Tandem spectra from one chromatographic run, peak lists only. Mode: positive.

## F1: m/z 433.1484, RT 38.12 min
strong (>30%): 321.0817 377.0697
medium (5-30%): 215.0452 223.0300 244.8900 278.9814
weak (<5%): 147.0875 159.0276 187.0454 205.0381 226.9801 378.2510

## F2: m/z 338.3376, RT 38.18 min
strong (>30%): 321.2725
medium (5-30%): 113.1460 137.1503 184.1646 212.2654 240.1704 251.1663 303.2415
weak (<5%): 260.9641 320.3859

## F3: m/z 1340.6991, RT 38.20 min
strong (>30%): 719.2323 720.2902
medium (5-30%): 677.3978
weak (<5%): 367.0372 645.4232 646.5181 661.5908 663.2372 678.1439 934.7166 1060.3223 1096.8127 1126.0603 1132.6409 1164.8794 1167.5540 1280.4728 1323.3650

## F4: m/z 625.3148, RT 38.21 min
strong (>30%): 625.3148
medium (5-30%): 435.1546 436.1571 437.1597
weak (<5%): 147.1150 148.1187 149.1208 239.0450 240.0465 246.9992 248.0037 297.1122 298.1140 323.0309 379.0918 380.0951 381.0948 434.1522

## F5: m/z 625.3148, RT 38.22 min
strong (>30%): 341.3106 568.3031 569.3384
medium (5-30%): 245.1824 281.1595 301.2964 353.1228 419.1326 434.3598 435.1422 436.1996 437.1294 438.1167 511.0833 512.2841 513.2894 567.2847 606.5718

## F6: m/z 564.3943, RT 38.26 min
strong (>30%): 223.0486 279.1100 377.0871 423.3767 453.1161 509.1807
medium (5-30%): 140.8726 147.1156 159.0796 201.2174 215.1395 271.2021 276.7633 300.2283 390.1099 444.7398 517.4268 550.8719

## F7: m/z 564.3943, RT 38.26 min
strong (>30%): 423.3391 509.1926 546.4128
medium (5-30%): 335.1859
weak (<5%): 215.1445 271.1111 279.0909 364.3094 453.2027 503.4286 508.1464 547.5784

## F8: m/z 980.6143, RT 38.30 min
strong (>30%): 643.4757 961.8114
medium (5-30%): 577.3970 578.3381 620.5529 697.3177 705.1389 714.1816 797.4158 862.1006 895.0514 900.3823 919.9271 954.3135

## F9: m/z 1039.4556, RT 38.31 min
strong (>30%): 499.4380 603.6039 621.3842 623.1808 699.4832 715.6580 735.5576 740.6415 742.7391 763.6613 771.7224 774.4240 782.6594 841.4620 899.3154 984.8346 1003.8177 1020.5581

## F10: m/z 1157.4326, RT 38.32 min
strong (>30%): 685.2222
medium (5-30%): 481.0729 683.2209 684.2268 1101.3710
weak (<5%): 669.1947

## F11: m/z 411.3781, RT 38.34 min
strong (>30%): 109.1306 311.1772 355.1020 393.3364
medium (5-30%): 111.1272 211.2449 219.1866 275.2939 329.3249

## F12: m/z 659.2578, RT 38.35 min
strong (>30%): 321.3443 375.2665 377.2535 603.2066 641.6042 642.5237
medium (5-30%): 265.1964 267.2510 459.3357 460.2472 518.5389 557.5980 567.3505 572.2116 585.7286 601.2817 604.0076 640.9214

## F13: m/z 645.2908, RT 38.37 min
strong (>30%): 589.1562
medium (5-30%): 627.5196
weak (<5%): 585.3013 626.6445 628.4208 636.3860

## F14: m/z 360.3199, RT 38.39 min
strong (>30%): 164.9369 305.1465 343.3051
medium (5-30%): 146.9091 159.1055 210.9745 215.1951 222.9449 224.1204 228.0310 284.0977 300.0143 319.1087 331.1042 342.3196

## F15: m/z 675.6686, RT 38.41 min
strong (>30%): 184.0710
medium (5-30%): 94.9365 120.9370 166.1726 185.0744 210.1066 276.9635 299.8817 348.2075 406.0928 453.0913 538.6463 565.2382 585.1555 623.3759 668.3307
weak (<5%): 121.1193

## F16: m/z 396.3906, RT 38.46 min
strong (>30%): 223.0491 241.0595
medium (5-30%): 159.0785 175.0133 205.0390
weak (<5%): 141.0680 143.0838 147.0188 195.0542 211.0490 239.0440 303.0150

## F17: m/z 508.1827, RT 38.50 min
strong (>30%): 459.0959
medium (5-30%): 236.9993 453.1458 490.4036
weak (<5%): 311.1421 354.4184

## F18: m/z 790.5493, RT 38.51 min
strong (>30%): 605.5292 731.5934
medium (5-30%): 184.1512 435.3220 438.2404 461.5232 462.2241 478.1749 572.4402 588.4653 591.4389 628.4766 707.3778 734.3051 744.6119 748.7997 756.2577 772.9170

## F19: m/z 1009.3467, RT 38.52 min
strong (>30%): 481.0730
medium (5-30%): 317.0514 335.0615 465.0421 479.0743 480.0786 499.0840 897.2210
weak (<5%): 301.0202 315.0532 316.0562 463.0438 464.0480 483.0543

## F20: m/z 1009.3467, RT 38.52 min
strong (>30%): 953.3235
medium (5-30%): 897.2516 952.4335
weak (<5%): 896.3235

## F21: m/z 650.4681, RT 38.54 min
strong (>30%): 120.9180 184.0437 352.3987 355.1010 570.1412 590.8109 594.1204 595.3542 606.3743 608.0423 622.4011 632.0837
medium (5-30%): 217.9285 412.9640 564.8698 566.6265 577.2295 642.0720

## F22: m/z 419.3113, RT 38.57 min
strong (>30%): 127.0285 275.0262 293.1068
medium (5-30%): 85.1025
weak (<5%): 71.0815 149.0000 261.0244 279.1212 289.1827 401.3531

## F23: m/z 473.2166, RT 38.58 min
strong (>30%): 417.1539 473.2153
medium (5-30%): 117.0084 147.0187 165.0290 228.9997 305.0300 329.2381 361.0916 361.1864 417.2156
weak (<5%): 99.9990 147.1149 210.9899 239.8207 271.2446 305.1254 387.1449

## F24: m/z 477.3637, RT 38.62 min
strong (>30%): 379.0988 416.9626 421.1775 459.5070 460.4955
medium (5-30%): 151.0177 164.0725 179.1126 240.0769 246.2182 263.0995 308.9909 357.1091 419.4284 435.1331 449.1544 462.3274 464.4756

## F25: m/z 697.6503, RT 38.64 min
strong (>30%): 599.5534 638.5870 641.2802 655.3558 680.0012 680.8093
medium (5-30%): 184.0981 251.1681 442.1961 490.5252 543.2794 573.6636 583.2978 612.1677 637.5820 643.6788 651.4976 653.6556

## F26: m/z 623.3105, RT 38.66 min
strong (>30%): 623.3095
medium (5-30%): 434.1518 435.1543
weak (<5%): 147.1153 159.0788 184.0712 216.1436 223.0494 244.9948 271.2021 272.2058 273.2093 280.1150 378.0904 379.0916 433.1487 455.1259 511.1841

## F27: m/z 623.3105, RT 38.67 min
strong (>30%): 434.1303 435.1394 511.2495 567.2593
medium (5-30%): 272.2809 273.2695 279.1823 335.2248 336.2184 337.2155 377.1592 378.0318 379.1003 433.2263 455.1367 509.2295 510.2118 566.3154

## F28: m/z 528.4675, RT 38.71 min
strong (>30%): 470.4635 510.2293 511.4811
medium (5-30%): 267.1157 341.6817 383.1269 429.3133 465.0335 467.1993 468.3438 469.2507 472.2791 485.1865 486.2584 497.2386 498.4447 499.9864 520.2817

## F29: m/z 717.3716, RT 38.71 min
strong (>30%): 184.0709 219.1713
medium (5-30%): 120.9647 163.1096 177.0889 179.1041 185.0742 217.1557 285.2384 313.2703 405.1967 433.2289 482.1862
weak (<5%): 161.0940 220.0925 263.0984

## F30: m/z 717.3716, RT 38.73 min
strong (>30%): 184.1354 217.2370 219.1417 405.2941 433.2465 482.2110 503.4526 522.2136 660.9302 699.4069 700.5334
medium (5-30%): 163.1077 387.2684 575.3754 644.3735 656.7966 657.6023 673.2285

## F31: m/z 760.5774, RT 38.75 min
strong (>30%): 184.0211 522.4240
medium (5-30%): 504.3450 742.5667
weak (<5%): 184.9787 281.1590 309.3242 505.2506 575.6392 619.5621 743.5316

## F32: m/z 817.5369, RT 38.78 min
strong (>30%): 184.0710 219.1714
medium (5-30%): 120.9648 163.1100 185.0759 194.9969 283.0154 337.2691 339.2864 359.2531 361.2701 381.2387 383.2530 457.2306 459.2421 479.2113 481.2273 621.2887

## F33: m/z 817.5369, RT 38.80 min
strong (>30%): 457.0721 479.2519 481.2583 576.3013 632.3389
medium (5-30%): 184.1095 283.0954 337.2024 459.2101 483.2921 688.2686 708.3508 731.7233 758.6428 775.5898 787.0258 799.5876
weak (<5%): 557.3297

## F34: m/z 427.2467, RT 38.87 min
strong (>30%): 427.2462
medium (5-30%): 111.0429 178.9987 194.9934 196.9727 197.0091 210.9882 213.0037 214.9832 228.9984 247.0605 263.0554 265.0709 279.0502 279.0864 281.0657 295.0814 297.0607

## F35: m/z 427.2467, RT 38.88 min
strong (>30%): 247.0237 261.0331 269.1673 329.1054
medium (5-30%): 128.9831 178.9469 287.1966 409.3883
weak (<5%): 111.1424 141.1517 164.8870 194.9804 263.0602 330.1078 345.2176 367.3192 410.3500 411.2585

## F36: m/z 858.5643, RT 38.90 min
strong (>30%): 184.1194 673.7524 771.5933 840.6589
medium (5-30%): 207.9913 272.8123 584.4526 588.3746 612.7388 631.9423 668.5842 675.8384 712.1234 760.8112 799.2223 800.0071 841.4886 849.6779

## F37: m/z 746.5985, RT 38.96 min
strong (>30%): 184.0332
medium (5-30%): 547.4331 605.6649 728.5547 729.4965
weak (<5%): 184.9589 563.5438 687.5576

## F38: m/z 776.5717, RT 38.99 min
strong (>30%): 183.9801 758.6992
medium (5-30%): 591.4614 716.4172 733.5880 734.4902
weak (<5%): 185.0032 232.9772 392.4123 415.2809 487.3245 494.1801 633.6498 652.9370 689.5714 702.5509 717.5593 718.5264

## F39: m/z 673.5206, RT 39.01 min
strong (>30%): 183.9872 614.4089
medium (5-30%): 490.4115 613.4628 655.4346
weak (<5%): 221.1254 307.1019 413.3783 468.3201 485.3613 489.5581 541.3615 588.0422 617.3986 656.4868

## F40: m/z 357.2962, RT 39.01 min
strong (>30%): 115.0377 227.9226 316.8542
medium (5-30%): 100.1110 209.9102 237.9183 267.9650 279.9502 283.2581 287.0023 326.8493
weak (<5%): 95.0843 97.0638 194.2486 286.0025 311.8610 312.2758

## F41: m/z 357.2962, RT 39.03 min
strong (>30%): 114.9858 245.1004 339.2973
medium (5-30%): 113.1278 132.9857 209.0747 227.0978 297.3159
weak (<5%): 129.0209 197.1846 213.2028 233.2736 247.3085 269.1357 273.2589 311.1560 313.0478 321.3265

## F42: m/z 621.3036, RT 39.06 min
strong (>30%): 509.1786 621.3023
medium (5-30%): 215.1403 223.0490 271.2021 279.1109 335.1731 433.1488 453.1171
weak (<5%): 147.1150 159.0785 193.0384 213.1610 243.1714 244.9937 377.0862 397.0544 565.2412

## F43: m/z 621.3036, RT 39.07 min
strong (>30%): 509.2076 565.2705
medium (5-30%): 241.1588 271.1714 335.1570 433.1456
weak (<5%): 215.0874 243.1379 279.0944 453.1153

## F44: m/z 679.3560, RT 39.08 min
strong (>30%): 661.6692 662.5290
medium (5-30%): 184.1545 252.1252 291.2643 345.1330 362.2464 462.9539 467.3112 508.5485 537.7496 576.3455 581.4062 618.5999 623.7061 627.9735 660.8533
weak (<5%): 646.4481

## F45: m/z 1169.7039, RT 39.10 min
strong (>30%): 755.5815 805.1327 813.6874 1022.6998 1084.5985 1110.1373 1124.1633 1131.8021 1151.8932
medium (5-30%): 477.2753 726.9397 892.5284 960.2316 1081.7964 1082.8710 1101.7094 1111.4447 1126.5564

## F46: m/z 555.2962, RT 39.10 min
strong (>30%): 443.1716 499.2333
medium (5-30%): 387.1100

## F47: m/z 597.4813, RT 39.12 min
strong (>30%): 91.0532 93.0689 95.0844 105.0687 107.0844 109.0999 119.0840 121.0997 133.0995 135.1153 311.2544
medium (5-30%): 97.0638 97.1000 117.0689 131.0839 147.1152 149.1312 443.1668

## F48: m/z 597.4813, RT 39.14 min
strong (>30%): 311.2390
medium (5-30%): 203.2207 269.1922 343.3581 579.5189
weak (<5%): 287.2000 359.2303 365.2767 425.1703 553.2911 561.5253 580.4151 591.4452

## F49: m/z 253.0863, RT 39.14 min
strong (>30%): 108.9253 116.9667 168.9819 195.0334 229.9207
medium (5-30%): 95.0846 109.1002 126.9356 132.9614 150.9543 193.0003 196.1672 211.0282 235.1652 235.2014 239.9164
weak (<5%): 137.1313 197.1160

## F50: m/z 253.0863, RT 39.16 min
strong (>30%): 193.0231 195.0851 211.0694 235.1356
medium (5-30%): 59.0799 151.0534 168.9952 175.1565 177.0666 207.2054 217.1884 235.9587
weak (<5%): 109.0646 123.1090 137.1391 183.1813 211.9472 225.2250

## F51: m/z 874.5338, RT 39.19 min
strong (>30%): 184.0712
medium (5-30%): 104.8839 118.8626 144.1329 161.8054 194.0795 431.4551 443.7521 615.4230 615.8798 689.6458 700.9467 787.4182 789.4530 816.4718 858.6973

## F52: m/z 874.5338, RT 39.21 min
strong (>30%): 689.8247 787.5920
medium (5-30%): 486.5171 590.3450 592.3741 632.7196 689.0679 691.3679 745.6736 786.5309 789.3527 802.4613 814.7106 815.5648 816.5717 839.3253 856.6279 857.4004

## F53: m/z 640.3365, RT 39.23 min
strong (>30%): 283.2982 520.3391 580.5090 583.3470 584.3113 622.3198
medium (5-30%): 367.3463 408.3439 452.4695 455.5544 494.3598 495.3389 542.6550 546.7527 555.1433 596.1165 598.7509 623.4601

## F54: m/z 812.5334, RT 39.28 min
strong (>30%): 208.0439 605.5886 627.6735 714.6615 725.6351 753.7354 794.5573
medium (5-30%): 184.1010 454.2535 476.2375 594.4464 670.9805 672.6368 683.7078 752.6039 754.6716 756.3787 795.3199

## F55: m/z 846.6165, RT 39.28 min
strong (>30%): 184.0708
medium (5-30%): 106.8793 265.2691 663.4878
weak (<5%): 100.9978 121.9025 160.1391 170.1081 204.0490 323.8760 499.3168 557.4355 661.6599 744.7819 828.3870

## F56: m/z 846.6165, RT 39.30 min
strong (>30%): 661.6895 787.5906 828.8026
medium (5-30%): 484.2387 639.5325 648.5834 748.4249 759.5498 786.5345 804.0027 814.5953 829.6066
weak (<5%): 521.3857 548.3422 578.4363 663.7108 762.7203 778.5231

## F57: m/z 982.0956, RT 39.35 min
strong (>30%): 965.0405
medium (5-30%): 501.0997 601.0929 896.6039 897.5776 922.6954 923.5166 964.1692
weak (<5%): 367.2608 369.3046 473.1845 503.4856 505.1160 711.9136 714.7146 837.6049 893.9062 918.6006

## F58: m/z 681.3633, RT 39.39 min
strong (>30%): 621.4471 622.3970 623.4509 663.4198 672.3367
medium (5-30%): 297.1303 325.2907 486.9495 508.6698 535.9310 551.3691 561.5807 582.6095 583.6461 607.3201 645.6472 649.4460 664.3589

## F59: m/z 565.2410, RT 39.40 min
strong (>30%): 171.1357 215.1400 223.0488 271.2022 279.1107 453.1169
medium (5-30%): 104.1058 147.1150 159.0783 172.1390 193.0385 241.0596 297.1218 335.1728 377.0864 397.0540 509.1786 565.2408

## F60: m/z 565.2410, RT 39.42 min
strong (>30%): 509.2051 547.3948
medium (5-30%): 171.1630 271.1166 279.0715 335.1472 371.1555 424.4181 453.2129 546.4692 548.3718
weak (<5%): 215.1097 241.1092 423.4520 489.2358 504.4013 505.3001

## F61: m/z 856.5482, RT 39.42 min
strong (>30%): 184.0709
medium (5-30%): 283.0153 284.0186 574.4821 769.4628
weak (<5%): 124.9984

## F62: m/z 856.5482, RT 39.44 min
strong (>30%): 184.1396 282.9885 574.5980 596.5495 769.5719 771.3308 838.5032
medium (5-30%): 284.0502 390.3595 469.2360 573.6153 595.4980 656.6906 671.7781 738.5782 797.0845 797.7531 847.5348

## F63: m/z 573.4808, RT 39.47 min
strong (>30%): 95.0844 109.0999 121.0996 123.1154 135.1150 573.4807
medium (5-30%): 93.0688 97.1000 107.0843 111.0789 119.0839 137.1308 149.1306 161.1305 163.1460 219.2079 237.2178 263.2332

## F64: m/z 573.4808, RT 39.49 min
strong (>30%): 135.0867 163.1346 237.2834 263.2776 319.3527 412.3984 499.5285 513.3122 555.2998 556.2840
medium (5-30%): 175.1199 219.1178 335.3928 435.5034 441.4211 455.0334 515.5251 564.9858

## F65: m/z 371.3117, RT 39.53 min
strong (>30%): 259.1396
medium (5-30%): 111.0493 129.0080 147.0388 195.0185 241.1209 311.0162 328.9986 353.1807 354.9442
weak (<5%): 295.0389 329.9891

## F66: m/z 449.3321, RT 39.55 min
strong (>30%): 393.0777 431.3419
medium (5-30%): 335.0802 391.3945 404.4121 433.1090
weak (<5%): 109.1121 242.9974 255.0681 360.0075 363.9417 390.4785 405.1827 406.1295 411.1504 413.1823 432.4037 440.2916

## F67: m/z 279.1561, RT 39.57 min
strong (>30%): 205.0106 261.1415
medium (5-30%): 123.1449 149.0978 166.9126 179.1917
weak (<5%): 137.0797 161.1915 180.1218 203.1816 204.1045 207.1590 209.1507 219.1315 220.0417 233.1414 243.2905 262.2249

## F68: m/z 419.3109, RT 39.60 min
strong (>30%): 127.0156 275.0321 293.1214
medium (5-30%): 85.1036 148.9749 261.0550 289.1125
weak (<5%): 71.0962 141.0780 401.2166

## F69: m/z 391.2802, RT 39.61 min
strong (>30%): 148.9442 279.0986
medium (5-30%): 71.0853 113.0646 167.0307 261.0077 373.2823
weak (<5%): 278.1648 331.2875

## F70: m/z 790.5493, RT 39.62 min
strong (>30%): 184.0709
medium (5-30%): 185.0744 186.0757 314.0813
weak (<5%): 132.1146 151.1012 201.9915 206.9250 255.2924 261.0269 299.0475 377.1421 438.7574 554.2278 574.0551 605.5327

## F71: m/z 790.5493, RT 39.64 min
strong (>30%): 605.5835
medium (5-30%): 184.0562 314.1521 351.8252 508.3574 591.2899 619.1293 645.0116 649.5715 692.5204 695.2584 731.5576 746.3932 747.4413 772.5745 773.6965 781.3271 781.9407

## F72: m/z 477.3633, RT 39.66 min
strong (>30%): 370.1483 433.2244 459.2823 460.3087
medium (5-30%): 221.0522 339.0707 385.3829 393.3727 394.2971 401.1729 403.2196 405.3557 415.4692 417.4946 419.2874 421.2519 427.5003 449.2962

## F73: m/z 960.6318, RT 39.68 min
strong (>30%): 840.7079 873.3542 875.2854 897.4696 902.7565 925.1495 933.5426 942.4625
medium (5-30%): 605.4806 618.6212 687.8035 798.9188 815.8672 841.6249 901.7303 909.1792 924.4899 943.4325

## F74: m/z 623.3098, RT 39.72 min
strong (>30%): 623.3087
medium (5-30%): 184.0709 185.0747 223.0486 272.2060 280.1146 433.1489 434.1514 435.1538 511.1846
weak (<5%): 215.1405 216.1431 271.2013 273.2091 279.1102 336.1757 455.1241 510.1822

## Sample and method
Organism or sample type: Homo sapiens
Mass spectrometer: LTQ Orbitrap Velos
Time: 24 h
Method: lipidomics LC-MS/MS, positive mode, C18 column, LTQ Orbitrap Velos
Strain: Calu-3
Material: cultured lung cells, lipid extract
Extract: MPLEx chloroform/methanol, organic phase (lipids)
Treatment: mock infection
Title: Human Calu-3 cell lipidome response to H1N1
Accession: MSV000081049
